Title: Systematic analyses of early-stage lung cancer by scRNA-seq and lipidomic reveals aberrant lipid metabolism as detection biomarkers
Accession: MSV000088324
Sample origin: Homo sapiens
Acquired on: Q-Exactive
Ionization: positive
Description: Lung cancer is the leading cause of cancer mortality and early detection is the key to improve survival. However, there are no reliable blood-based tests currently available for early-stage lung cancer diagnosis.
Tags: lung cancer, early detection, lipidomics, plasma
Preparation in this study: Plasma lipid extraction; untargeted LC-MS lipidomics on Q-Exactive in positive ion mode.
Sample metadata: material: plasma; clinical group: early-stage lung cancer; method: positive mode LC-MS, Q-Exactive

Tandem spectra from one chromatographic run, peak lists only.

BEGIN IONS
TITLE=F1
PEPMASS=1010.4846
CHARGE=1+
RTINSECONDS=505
71.0739 3
86.0973 23
98.9850 2
125.0004 12
184.0740 100
185.0777 5
974.5123 3
1010.4924 11
END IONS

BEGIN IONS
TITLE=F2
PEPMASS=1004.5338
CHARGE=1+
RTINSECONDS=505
71.0740 4
86.0973 35
91.9307 2
125.0004 15
146.9826 5
184.0741 100
185.0778 7
711.5179 9
712.5150 4
713.5341 15
714.5389 4
945.4489 4
968.5429 5
1004.5213 29
END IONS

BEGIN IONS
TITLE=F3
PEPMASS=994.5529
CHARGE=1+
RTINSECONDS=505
71.0738 3
86.0973 24
104.1078 2
125.0004 13
146.9824 2
184.0741 100
185.0778 5
665.4769 4
666.4832 2
958.5977 3
994.5435 9
END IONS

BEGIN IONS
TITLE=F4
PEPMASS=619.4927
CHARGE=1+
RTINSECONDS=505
59.0614 7
73.0292 1
91.9272 2
91.9333 5
210.1860 3
337.2362 3
339.2518 56
340.2550 6
449.4841 1
619.4955 100
END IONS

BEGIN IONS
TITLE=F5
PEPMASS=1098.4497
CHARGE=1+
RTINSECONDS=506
86.0973 34
98.9851 3
125.0004 16
146.9821 6
183.1137 2
184.0741 100
185.0779 6
198.0903 3
367.2848 4
733.5045 9
734.5084 4
735.5148 5
769.4705 2
1039.3708 5
1040.4481 4
1060.4756 3
1062.4668 10
1063.4764 3
1098.4470 32
END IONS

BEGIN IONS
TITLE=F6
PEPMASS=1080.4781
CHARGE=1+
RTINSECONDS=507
86.0973 22
98.9849 3
104.1077 2
125.0004 14
184.0741 100
185.0776 7
1044.5115 2
1080.4779 17
END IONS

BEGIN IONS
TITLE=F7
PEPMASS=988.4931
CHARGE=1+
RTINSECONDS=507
71.0739 2
86.0973 22
98.9850 2
125.0004 13
184.0741 100
185.0778 7
697.5014 3
952.5381 2
988.5071 11
END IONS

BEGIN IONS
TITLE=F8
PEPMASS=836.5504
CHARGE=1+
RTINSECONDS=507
60.0817 4
86.0973 20
87.1005 2
104.1077 2
125.0004 10
184.0740 100
185.0776 10
836.5503 4
END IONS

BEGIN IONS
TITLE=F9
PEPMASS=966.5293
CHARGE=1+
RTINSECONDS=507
86.0973 23
125.0004 12
146.9822 3
184.0740 100
185.0779 5
259.1700 9
260.1735 3
930.5551 3
966.5352 9
END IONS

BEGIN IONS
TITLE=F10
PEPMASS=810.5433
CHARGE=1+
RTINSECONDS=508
60.0818 3
86.0973 18
125.0004 9
184.0740 100
185.0778 3
810.5431 11
END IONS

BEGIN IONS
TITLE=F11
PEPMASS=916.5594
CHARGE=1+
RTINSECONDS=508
86.0973 21
125.0004 10
184.0740 100
185.0775 4
848.5604 3
880.5839 4
916.5632 9
END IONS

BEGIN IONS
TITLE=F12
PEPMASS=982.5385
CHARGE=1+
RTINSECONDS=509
71.0739 2
86.0973 23
98.9851 2
125.0004 13
184.0740 100
185.0776 5
198.0897 2
946.5601 3
982.5424 13
END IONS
